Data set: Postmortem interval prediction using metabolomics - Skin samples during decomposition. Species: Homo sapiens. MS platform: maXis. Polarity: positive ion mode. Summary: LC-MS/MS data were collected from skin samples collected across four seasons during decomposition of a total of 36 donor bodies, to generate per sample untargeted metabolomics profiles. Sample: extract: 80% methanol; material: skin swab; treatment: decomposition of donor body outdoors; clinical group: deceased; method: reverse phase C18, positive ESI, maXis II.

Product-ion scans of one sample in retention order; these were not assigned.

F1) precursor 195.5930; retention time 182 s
++++ (> 50 %): [151.1128]
+++ (15–50 %): [107.0937, 109.0947, 161.0267, 161.0737, 164.0031, 179.1089]
++ (4–15 %): [133.1437, 161.0979, 167.1075, 180.0122]

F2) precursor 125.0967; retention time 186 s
++++ (> 50 %): [125.0978]
++ (4–15 %): [83.0391, 91.0558, 97.1003, 105.0672]

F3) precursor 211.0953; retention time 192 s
++++ (> 50 %): [211.0930]
+++ (15–50 %): [149.0389, 149.0611]
++ (4–15 %): [95.0848, 99.0803, 105.0311, 121.0960, 149.9354, 150.0499, 153.0989, 165.1421, 174.0817, 175.1162, 186.1439, 189.0146, 192.0996, 193.1436, 195.1010]
+ (≤ 4 %): [193.0896]

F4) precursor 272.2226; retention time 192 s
++++ (> 50 %): [254.2190]
+++ (15–50 %): [107.0846, 123.0657, 132.1021, 149.0641, 157.0730, 160.1038, 163.1185, 171.1131, 200.1745, 215.0810, 215.1618, 233.1404, 235.1243, 238.1602, 245.0645, 246.0753, 251.0891, 254.1418, 255.2352, 257.0836, 265.1510]

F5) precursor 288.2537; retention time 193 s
++++ (> 50 %): [288.2545]
++ (4–15 %): [102.0552, 128.0682, 133.0779, 144.0694, 147.1181, 155.0975, 162.1208, 170.1216, 174.0805, 184.1031, 224.1674, 247.0180, 253.1364, 254.2007, 255.1679, 260.0455, 265.0628, 269.2195, 271.1945, 286.1700, 286.1992]

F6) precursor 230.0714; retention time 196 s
++++ (> 50 %): [105.0353]
+++ (15–50 %): [149.0581, 150.0658, 160.9841, 179.0038, 197.0183, 212.1002, 215.0205, 230.0679]
++ (4–15 %): [106.0393, 150.0179, 160.9388, 163.0352, 172.1227, 177.1201, 181.0369, 198.0132, 207.0507, 211.0957, 213.0824, 213.1032, 214.9738]

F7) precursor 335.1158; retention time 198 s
++++ (> 50 %): [105.0334, 115.0583, 171.1210, 209.1358, 210.9673, 220.0819, 251.1528, 258.0739, 267.0468, 272.1847, 280.0711, 291.1838, 299.1621, 311.1380, 315.2005, 317.2334, 318.2119, 333.1490, 333.1691, 333.2018, 333.2503, 335.1158]

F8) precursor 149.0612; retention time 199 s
++++ (> 50 %): [149.0615]
+++ (15–50 %): [105.0338]
+ (≤ 4 %): [79.0399, 121.1004]

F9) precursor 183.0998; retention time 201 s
++++ (> 50 %): [183.0986]
+++ (15–50 %): [107.0870, 119.0910, 148.1186, 169.0639]
++ (4–15 %): [99.0414, 105.0674, 169.1049, 171.9507, 174.0385]

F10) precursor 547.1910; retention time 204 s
++++ (> 50 %): [337.1032]
+++ (15–50 %): [233.0798, 338.1082]
++ (4–15 %): [337.0544, 339.1146]
+ (≤ 4 %): [115.1284, 166.1136, 203.0703, 216.2059, 228.0936, 234.0866, 243.1332, 266.3216, 268.2051, 331.1574, 335.1684, 336.9923, 340.0965, 451.2857, 544.2920, 545.2669, 545.3262]

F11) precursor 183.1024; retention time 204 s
++++ (> 50 %): [95.0476, 99.0505, 119.0830, 165.0974]
+++ (15–50 %): [147.1092, 166.1538]
++ (4–15 %): [164.1209]

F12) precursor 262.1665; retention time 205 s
++++ (> 50 %): [118.0470, 262.1703]
+++ (15–50 %): [84.0505, 93.0695, 96.0919, 98.0557, 105.0329, 112.0383, 117.0935, 149.0629, 180.1460, 197.0637, 203.0761, 213.0798, 215.0163, 225.1479, 226.1214, 236.0597, 242.2148, 243.1539, 244.2156, 245.1495]

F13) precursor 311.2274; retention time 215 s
++++ (> 50 %): [293.2206]
+++ (15–50 %): [275.2161, 292.2179, 294.2277, 309.2200]
++ (4–15 %): [133.1039, 135.1027, 139.1068, 150.1239, 161.0540, 165.1259, 173.1147, 177.1622, 195.1373, 207.0997, 211.1347, 264.1958, 291.1921, 291.2162, 294.1935, 295.2245, 309.1643]

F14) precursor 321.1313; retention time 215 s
++++ (> 50 %): [321.1287]
+++ (15–50 %): [207.1521, 306.2100]
++ (4–15 %): [131.0788, 142.1212, 158.0660, 161.0596, 166.1281, 174.1231, 180.0985, 191.1349, 201.0925, 215.1131, 231.1788, 233.1362, 266.1609, 272.0983, 273.0941, 276.2453, 279.2159, 286.1771, 303.1530]

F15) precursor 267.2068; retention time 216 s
++++ (> 50 %): [267.2058]
+++ (15–50 %): [165.1418, 221.2010]
++ (4–15 %): [109.0596, 166.1390, 222.2090, 244.1693, 249.1556, 249.1838, 251.1824]
+ (≤ 4 %): [141.0853, 167.1172, 178.1331, 185.1132, 189.0844, 194.1969, 202.1273, 250.1292, 250.1648, 253.1979, 254.1282, 265.2318]

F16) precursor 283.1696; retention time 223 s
++++ (> 50 %): [107.0485, 189.1252, 281.2269]
+++ (15–50 %): [99.0798, 100.0828, 107.0234, 108.0571, 125.0961, 155.0458, 155.0991, 171.0448, 212.0886, 238.1786, 247.2185, 263.7101, 264.2176, 265.1983, 265.2572, 266.2081, 267.1963, 272.0503, 281.1826]

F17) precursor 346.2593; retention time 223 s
++++ (> 50 %): [346.2582]
+++ (15–50 %): [151.1142, 155.1077, 163.0603, 164.0846, 172.1408, 173.1228, 189.1100, 232.1608, 245.1486, 293.2121, 294.2224, 310.2054, 311.2148, 327.1861, 328.2523, 344.2424]
++ (4–15 %): [113.0707, 139.1123, 168.1374, 188.0678, 311.1652]

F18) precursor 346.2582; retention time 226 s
++++ (> 50 %): [311.2050, 344.2475, 344.2769, 346.2531]
+++ (15–50 %): [105.0318, 125.0899, 139.1095, 142.1253, 156.1135, 163.0814, 164.0787, 172.1361, 193.1143, 211.1248, 221.1608, 293.1763, 293.2076, 326.1873, 328.2386, 330.2191, 330.2487, 344.2185]

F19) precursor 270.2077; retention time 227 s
++++ (> 50 %): [270.2068]
+++ (15–50 %): [223.1301, 251.2116]
++ (4–15 %): [95.0440, 97.0280, 126.1266, 156.1021, 224.1346, 252.2130]
+ (≤ 4 %): [91.0565, 110.0932, 115.1249, 123.0468, 125.0318, 142.1646, 153.1582, 165.1414, 166.1235, 179.1562, 197.1873, 224.1731, 251.1431]

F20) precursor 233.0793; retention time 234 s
++++ (> 50 %): [233.0799]
+ (≤ 4 %): [83.0861, 86.0973, 101.0890, 123.0736, 139.0260, 140.1429, 156.0727, 160.9932, 167.0334, 172.1433, 177.1326, 178.9866, 179.1471, 193.0014, 197.1195, 212.0213, 214.1850, 216.1746, 217.1401, 217.1568]

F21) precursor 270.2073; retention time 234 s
++++ (> 50 %): [252.1631]
+++ (15–50 %): [99.0841, 100.0779, 126.0844, 253.1484]
++ (4–15 %): [105.0404, 107.0825, 109.0535, 114.0963, 131.0769, 151.0733, 155.1657, 156.0637, 157.0575, 158.1189, 198.2398, 223.1685, 225.1318, 229.2206, 251.1289, 251.2198, 254.2133]

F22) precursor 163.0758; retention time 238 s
++++ (> 50 %): [105.0325, 163.0783]
+++ (15–50 %): [105.0112, 108.0879]

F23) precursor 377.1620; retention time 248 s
++++ (> 50 %): [95.0912, 107.0484, 159.1010, 172.1423, 179.1265, 202.1121, 215.1858, 219.0918, 224.1378, 247.1561, 251.2223, 259.1636, 261.1786, 278.1678, 334.1641, 340.2153, 341.2017, 344.2319, 361.2152, 375.2398, 375.2633, 375.2887]

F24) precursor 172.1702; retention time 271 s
++++ (> 50 %): [172.1722]
++ (4–15 %): [127.1204]

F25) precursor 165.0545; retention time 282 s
++++ (> 50 %): [165.0525]
++ (4–15 %): [79.0536, 121.0310, 122.0277]
+ (≤ 4 %): [133.1638, 137.0166]

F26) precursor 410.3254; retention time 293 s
++++ (> 50 %): [390.3235, 410.3243]
+++ (15–50 %): [148.0558, 261.2231, 270.2094, 293.2173, 391.3092, 408.2660, 408.3202]
++ (4–15 %): [91.0531, 95.0846, 130.0477, 139.1189, 166.1102, 170.1178, 224.2029, 240.2281, 267.2149, 294.2441, 296.1932, 309.2204, 373.3006]

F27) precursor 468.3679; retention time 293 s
++++ (> 50 %): [172.1335, 296.2145, 468.3654]
+++ (15–50 %): [221.1257, 239.1389, 261.1026, 278.1993, 279.2034, 295.2162, 297.2146, 449.2985, 466.2777, 466.3389]
++ (4–15 %): [172.0950, 173.1420, 222.1328, 233.0791, 277.2191, 280.1939, 293.2133, 449.2698, 449.3471]

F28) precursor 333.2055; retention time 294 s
++++ (> 50 %): [149.0595, 279.2324]
+++ (15–50 %): [95.0805, 297.2381]
++ (4–15 %): [105.0373, 137.1363, 150.0207, 173.1203, 201.1123, 215.0201, 215.1388, 261.2204, 261.2442, 280.2314, 295.2290, 297.2071, 313.2358, 314.2495, 315.2138, 317.2151, 331.1222, 331.1855]

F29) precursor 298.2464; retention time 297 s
++++ (> 50 %): [279.2360]
+++ (15–50 %): [95.0844, 97.0989, 109.0998, 123.1143, 126.0935, 183.0983, 189.1123, 243.2111, 261.2279]
++ (4–15 %): [110.1015, 121.0975, 154.1299, 167.0827, 201.9796, 243.1243, 247.2353, 251.2063, 261.1893, 262.2090, 278.2252, 280.2150]

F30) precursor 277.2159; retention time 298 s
++++ (> 50 %): [91.0540, 95.0898, 97.0686, 105.0680, 107.0882, 109.1003, 119.0919, 135.1044, 147.1176, 151.1075, 163.1183, 163.1504, 171.1141, 181.1232, 207.1372, 235.1720, 259.2012]
+++ (15–50 %): [141.0924, 157.0990, 189.1519, 207.1955, 217.2015]

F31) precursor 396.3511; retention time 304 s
++++ (> 50 %): [396.3466]
+++ (15–50 %): [100.1114, 394.2979]
++ (4–15 %): [126.0599, 172.1292, 173.1165, 181.1356, 186.1385, 186.1501, 187.1499, 209.1171, 221.1149, 224.2055, 225.1794, 235.2130, 242.1610, 268.2348, 278.2067, 295.2215, 297.2573, 299.2372, 394.3376]

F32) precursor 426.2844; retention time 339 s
++++ (> 50 %): [148.0585, 424.3069, 424.3798]
+++ (15–50 %): [130.0470, 131.0564, 158.1219, 173.1201, 181.1308, 233.1969, 233.2263, 234.2190, 255.1288, 261.2247, 272.1862, 279.2289, 291.1881, 295.2236, 297.2493, 342.2314, 408.2646, 409.2676, 410.2892]

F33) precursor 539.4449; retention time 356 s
++++ (> 50 %): [521.4287, 537.3461, 537.4294, 539.4493]
+++ (15–50 %): [119.0817, 163.0764, 173.1353, 227.1309, 240.1517, 277.2164, 287.1837, 293.2162, 295.2226, 411.2450, 437.3405, 521.3719, 522.4341, 523.3498, 536.3688, 536.4367, 537.3170, 537.3850]

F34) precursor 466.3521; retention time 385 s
++++ (> 50 %): [464.3072, 466.3485]
+++ (15–50 %): [463.3031]
++ (4–15 %): [139.1179, 172.1399, 173.1347, 181.1273, 181.1713, 182.1581, 234.1486, 275.1952, 277.2248, 292.2265, 293.2151, 294.2261, 295.2292, 312.2143, 326.2309, 333.1972, 448.3000, 448.3392, 463.3506]

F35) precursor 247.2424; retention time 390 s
++++ (> 50 %): [81.0722, 109.1027, 121.1066, 126.0881, 149.1200, 179.1652, 205.2012]
+++ (15–50 %): [135.1124]

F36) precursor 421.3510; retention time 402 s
++++ (> 50 %): [133.0893, 239.1506]
+++ (15–50 %): [177.1158, 274.1718]
++ (4–15 %): [86.1046, 99.1196, 117.0741, 133.0614, 193.1709, 195.1217, 197.0988, 221.1413, 237.1625, 239.1036, 240.1578, 248.1836, 271.2669, 272.2688, 308.1857, 337.2048, 419.2673, 419.3287]

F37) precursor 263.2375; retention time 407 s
++++ (> 50 %): [263.2414]
++ (4–15 %): [93.0743, 97.0616, 122.0950, 123.1224, 133.1057, 141.1309, 149.1355, 152.1537, 175.1445, 180.1475, 207.1713, 219.2067, 223.1401, 245.1779, 245.2161, 245.2342, 246.2314]
+ (≤ 4 %): [95.0870, 161.1279, 165.2036, 169.8413]

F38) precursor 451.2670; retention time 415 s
++++ (> 50 %): [451.2664]
++ (4–15 %): [95.0885, 171.1031, 173.1161, 261.2202, 279.2374, 304.2374, 395.1910, 395.2154, 415.3146, 431.3053, 449.2485, 449.2855, 449.3177, 449.3594]
+ (≤ 4 %): [157.0997, 193.1740, 229.1105, 260.1642, 268.2300, 277.2107, 277.2305]

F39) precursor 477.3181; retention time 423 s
++++ (> 50 %): [335.2188, 477.3139]
+++ (15–50 %): [123.0778, 167.0697, 183.0991, 247.1326, 249.1427, 336.2218]
++ (4–15 %): [143.1105, 162.1351, 199.0975, 248.1355, 263.1560, 317.2066, 318.2184, 319.2135, 319.2423, 337.2379, 339.2101, 417.3095, 475.2852, 475.3581]

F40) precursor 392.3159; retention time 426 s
++++ (> 50 %): [392.3152]
++ (4–15 %): [79.0533, 107.0851, 119.0898, 125.0981, 133.0922, 145.1035, 159.1174, 173.1319, 195.1279, 275.1906, 292.2265, 293.2082, 390.3034]
+ (≤ 4 %): [171.1020, 189.1008, 223.1390, 276.2132, 277.1682, 293.1936, 376.2775, 377.3285]

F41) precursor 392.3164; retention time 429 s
++++ (> 50 %): [392.3132]
++ (4–15 %): [100.1138, 125.0975, 177.1271, 275.2009, 292.2227, 293.2078, 390.3021]
+ (≤ 4 %): [95.0883, 98.0667, 99.0799, 133.1024, 162.1166, 164.1088, 173.0707, 189.1127, 195.1251, 229.1931, 281.1765, 293.1801, 311.1850, 317.2082]

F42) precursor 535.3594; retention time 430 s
++++ (> 50 %): [207.1369, 298.1403, 535.3556]
+++ (15–50 %): [165.0967, 207.1074, 208.1400, 251.1255, 253.1046, 267.1575, 533.3384]
++ (4–15 %): [108.0811, 149.0589, 172.1400, 249.1595, 299.1414, 337.2722, 409.2589, 517.3896, 532.3952, 533.2989, 533.3743, 533.4401]

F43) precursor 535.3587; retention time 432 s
++++ (> 50 %): [207.1366, 535.3567]
+++ (15–50 %): [207.0954, 251.1239, 253.1076, 267.1607, 281.1386, 298.1385, 309.2192, 333.2038]
++ (4–15 %): [182.1691, 227.1206, 249.1326, 251.0772, 266.1496, 268.1601, 325.2004, 515.3870, 516.3790, 532.3801, 533.3439, 533.3853]

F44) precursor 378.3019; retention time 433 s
++++ (> 50 %): [93.0730, 94.0541, 94.0644, 97.1066, 116.1099, 164.0890, 208.2045, 218.1610, 260.1579, 262.1461, 280.2303, 285.1992, 293.1995, 332.2620, 357.2083, 358.1991, 360.2957, 378.3060]
+++ (15–50 %): [139.1548, 221.1056, 221.1230, 360.2692]

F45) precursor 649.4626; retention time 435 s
++++ (> 50 %): [337.1063]
+++ (15–50 %): [221.1120, 251.1290, 365.1370, 647.4378, 649.4572]
++ (4–15 %): [195.1029, 249.1612, 251.2113, 253.1799, 281.1368, 293.2141, 295.2145, 321.2444, 335.2207, 338.1115, 351.2136, 366.1393, 629.4406, 646.3879, 646.4244, 647.3851]

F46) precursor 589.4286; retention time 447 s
++++ (> 50 %): [277.2214, 279.2135, 279.2347, 295.2210, 570.4504, 571.4501]
+++ (15–50 %): [117.0726, 117.0848, 179.1410, 250.2184, 262.1767, 291.1867, 293.2159, 296.2266, 297.2430, 309.2173, 569.4356, 572.4686, 573.4835, 586.4017, 586.4352, 587.4158]

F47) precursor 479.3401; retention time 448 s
++++ (> 50 %): [168.1367, 183.1005, 207.1036, 213.1582, 217.0300, 292.2232, 459.2953, 477.4171]
+++ (15–50 %): [99.0403, 141.0901, 166.0877, 166.1227, 180.0596, 214.0712, 269.2096, 279.2305, 323.1845, 329.1703, 364.2230, 419.3155, 423.3590, 476.3336]

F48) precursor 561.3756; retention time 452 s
++++ (> 50 %): [249.1493, 561.3801]
+++ (15–50 %): [181.1326, 182.1297, 191.1035, 191.1447, 207.1059, 207.1346, 208.1426, 251.1249, 264.1983, 267.1570, 283.1483, 284.1631, 298.1412, 313.2684, 314.2809, 335.2174, 540.3870, 541.3801, 559.3906, 559.4461]

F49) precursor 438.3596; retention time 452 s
++++ (> 50 %): [438.3538]
+++ (15–50 %): [306.2372, 324.2544]
++ (4–15 %): [109.1027, 151.0951, 166.1284, 169.0824, 173.1193, 191.1878, 196.1194, 214.1522, 251.2307, 277.2055, 279.2273, 308.2168, 310.2412, 338.2249, 338.2582, 339.2649, 403.3411, 420.3035, 420.3417]

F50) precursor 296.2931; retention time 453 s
++++ (> 50 %): [296.2949]
+++ (15–50 %): [277.1964, 277.2173]
++ (4–15 %): [93.0741, 111.0914, 114.0913, 123.1170, 139.1145, 149.1351, 156.0509, 159.0958, 179.1408, 183.1349, 189.1140, 198.1694, 239.2377, 241.1901, 257.2407, 278.2040, 279.2136, 279.2392, 294.2224]

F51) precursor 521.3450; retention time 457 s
++++ (> 50 %): [521.3443]
++ (4–15 %): [237.1745, 237.1997, 277.2132, 505.3592, 518.4130, 519.3434, 519.4101]
+ (≤ 4 %): [123.1114, 177.1329, 181.1188, 181.1294, 197.1600, 208.1672, 221.2026, 223.1857, 229.1460, 253.1744, 269.1839, 346.3015, 433.3255, 506.4170]

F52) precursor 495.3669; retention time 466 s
++++ (> 50 %): [182.1535, 183.1774, 207.1048, 277.2121, 493.3999, 495.3691]
+++ (15–50 %): [95.0905, 111.1081, 157.0999, 175.1071, 199.1306, 210.1441, 213.1529, 237.1976, 255.2012, 278.2197, 295.2172, 326.2256, 458.3857, 492.3220, 492.4158, 493.2563]

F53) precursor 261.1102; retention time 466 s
++++ (> 50 %): [261.1132]
++ (4–15 %): [192.1590, 201.1579, 207.1633, 207.1890]
+ (≤ 4 %): [133.0622, 148.9089, 178.1435, 190.1666, 221.1979, 243.1385]

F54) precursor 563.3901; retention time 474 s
++++ (> 50 %): [181.1331, 207.1342, 251.1241, 563.3948]
+++ (15–50 %): [165.0881, 207.1059, 249.1502, 252.1319, 263.2045, 266.1533, 267.1570, 277.2135, 281.2282, 298.1368]
++ (4–15 %): [208.1247, 235.2122, 281.1031, 299.2366, 335.2127, 561.3783, 561.4199, 561.4702]

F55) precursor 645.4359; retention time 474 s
++++ (> 50 %): [291.1929, 333.2017]
+++ (15–50 %): [117.0898, 175.1354, 204.1519, 249.1399, 293.2020, 335.1941, 335.2169, 337.2225, 339.2855, 349.1666, 351.1820, 351.2014, 351.2272, 352.2150, 365.2647, 365.3005, 629.4966, 643.4390, 643.4839, 643.5132]

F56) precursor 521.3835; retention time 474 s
++++ (> 50 %): [237.1928, 295.2279, 519.4484, 521.3870]
+++ (15–50 %): [173.1195, 177.1282, 182.1160, 189.1107, 211.2012, 219.1864, 231.2165, 238.1727, 238.1952, 255.2008, 277.2133, 519.4000]
++ (4–15 %): [178.1351, 208.1352, 214.2132, 277.2630, 304.2254, 437.3051]

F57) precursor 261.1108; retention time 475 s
++++ (> 50 %): [261.1110]
++ (4–15 %): [133.1034, 175.1157, 245.2313]
+ (≤ 4 %): [119.0927, 232.2087, 259.2035, 259.2425]

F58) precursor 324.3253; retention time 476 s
++++ (> 50 %): [109.1050, 111.1177, 121.1026, 133.0997, 141.1680, 143.0916, 169.1226, 198.1807, 205.1228, 224.2042, 247.2495, 251.1880, 265.2615, 277.2534, 283.2736, 291.2548, 304.2025]
+++ (15–50 %): [179.1739, 224.1799, 261.2198, 276.2043]

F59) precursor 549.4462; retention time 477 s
++++ (> 50 %): [277.2199, 547.3617]
+++ (15–50 %): [93.0678, 121.1053, 152.1075, 180.0956, 183.1423, 193.1329, 195.1343, 235.0925, 235.1951, 252.1990, 265.2274, 279.2167, 282.2025, 295.2249, 377.3468, 547.4088, 547.4940, 549.4456]
++ (4–15 %): [165.0834, 293.2018]

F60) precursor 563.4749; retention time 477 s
++++ (> 50 %): [181.1353]
+++ (15–50 %): [182.1481, 209.1582, 228.1987, 235.2172, 251.2215, 263.2140, 265.2006, 267.1544, 281.2279, 293.2004, 298.1427, 299.2330, 561.3736, 561.4165, 561.4543]
++ (4–15 %): [95.0630, 207.1416, 235.1898, 251.1228, 277.2092, 561.3392]

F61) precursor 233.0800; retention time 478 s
++++ (> 50 %): [233.0805]
++ (4–15 %): [206.1992]

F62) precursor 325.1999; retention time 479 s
++++ (> 50 %): [325.1986]
+++ (15–50 %): [323.1977, 323.2692]
++ (4–15 %): [143.1048, 167.1277, 167.1433, 195.1282, 211.0990, 225.1108, 265.2620, 266.2619, 269.1476, 283.2068, 283.2593, 290.1700, 293.2678, 323.2994]

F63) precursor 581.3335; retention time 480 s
++++ (> 50 %): [156.1357, 256.2399, 259.2131, 279.2347, 282.2054, 296.2365, 339.2754, 562.4182, 565.4230, 579.4261, 579.4653, 581.3307]
+++ (15–50 %): [113.0964, 236.1533, 264.1574, 282.1664, 301.2143, 320.2448, 324.2273, 438.3318, 561.4651, 578.3480]
